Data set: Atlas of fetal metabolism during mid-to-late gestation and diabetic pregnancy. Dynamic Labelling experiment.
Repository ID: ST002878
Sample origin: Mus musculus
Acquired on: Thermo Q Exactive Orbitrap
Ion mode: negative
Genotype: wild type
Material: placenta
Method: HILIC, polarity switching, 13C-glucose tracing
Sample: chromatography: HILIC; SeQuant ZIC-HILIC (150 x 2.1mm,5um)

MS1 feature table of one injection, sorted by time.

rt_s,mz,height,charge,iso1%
741,317.0237,4.9e4,-,-
741,341.0421,4.7e4,-,-
741,279.0680,4.5e4,-,-
741,315.0443,4.5e4,-,-
741,413.1608,4.3e4,-,-
741,384.1289,3.8e4,-,-
741,347.2149,3.7e4,-,-
741,485.0247,3.3e4,-,-
741,251.0521,3.3e4,-,-
741,284.0709,3.2e4,-,-
741,365.1905,2.9e4,-,-
741,455.0134,2.8e4,-,-
741,337.0262,2.8e4,-,-
741,310.9136,2.7e4,-,-
741,407.0476,2.2e4,-,-
741,424.1213,2.0e4,-,-
741,476.9952,1.9e4,-,-
741,357.0161,1.8e4,-,-
741,355.0547,1.8e4,-,-
741,271.0808,1.8e4,-,-
741,94.9824,1.7e4,-,-
741,295.0418,1.4e4,-,-
741,377.0362,1.3e4,-,-
741,490.0928,1.3e4,-,-
741,391.0323,1.3e4,-,-
741,422.9880,1.3e4,-,-
741,107.0349,1.2e4,-,-
744,155.9457,1.8e5,-,-
744,209.0081,7.7e4,-,-
744,407.0144,2.8e4,-,-
744,78.9655,2.0e4,-,-
744,385.0321,1.9e4,-,-
744,284.0236,1.4e4,-,-
744,155.0700,1.4e4,-,-
744,100.0391,9.0e3,-,-
748,294.8879,1.7e4,-,-
748,172.9914,1.5e4,-,-
748,215.0914,1.1e4,-,-
751,199.0602,1.9e4,-,-
751,461.1589,1.4e4,-,-
751,436.8565,1.0e4,-,-
755,462.0034,5.5e4,-,-
755,176.8941,3.9e4,-,-
755,388.8909,3.2e4,-,-
755,274.8801,3.1e4,-,-
755,538.1365,2.7e4,-,-
755,510.8746,2.0e4,-,-
755,492.8644,1.8e4,-,-
755,380.9045,1.3e4,-,-
755,297.1523,1.3e4,-,-
755,141.0015,1.1e4,-,-
755,386.1813,1.1e4,-,-
755,359.8794,1.1e4,-,-
755,194.8956,1.1e4,-,-
755,387.9971,9.4e3,-,-
758,195.9048,3.1e5,1,7
758,110.0234,2.9e5,-,-
758,406.9013,2.3e5,1,20
758,386.0072,2.3e5,-,-
758,216.0504,1.5e5,-,-
758,284.0406,1.3e5,-,-
758,192.9103,9.9e4,-,-
758,358.0174,8.5e4,-,-
758,173.0079,7.2e4,-,-
758,196.9023,7.1e4,-,-
758,407.9889,7.0e4,-,-
758,114.9327,6.8e4,-,-
758,273.8826,6.4e4,-,-
758,379.9992,6.4e4,-,-
758,553.1306,6.0e4,-,-
758,172.0603,5.8e4,-,-
758,401.9810,5.6e4,-,-
758,350.8596,5.1e4,-,-
758,484.8781,3.1e4,-,-
758,177.9019,2.4e4,-,-
758,201.0758,2.0e4,-,-
758,127.9468,1.6e4,-,-
758,88.9867,1.6e4,-,-
758,270.8878,1.6e4,-,-
758,152.0010,1.4e4,-,-
758,133.9904,1.3e4,-,-
758,164.0341,1.3e4,-,-
758,338.8947,1.2e4,-,-
758,352.8566,1.1e4,-,-
758,109.0282,1.1e4,-,-
758,183.1015,1.1e4,-,-
758,125.0595,1.1e4,-,-
761,117.9273,1.6e5,1,8
761,118.9255,4.1e4,-,-
761,189.0757,1.8e4,-,-
761,180.0325,1.3e4,-,-
761,168.0571,1.3e4,-,-
764,209.1010,9.8e4,-,-
764,192.0744,3.9e4,-,-
764,249.0937,3.4e4,-,-
764,315.0655,2.7e4,-,-
764,170.0922,2.7e4,-,-
764,319.8983,2.2e4,-,-
764,299.9126,1.6e4,-,-
764,360.8681,1.2e4,-,-
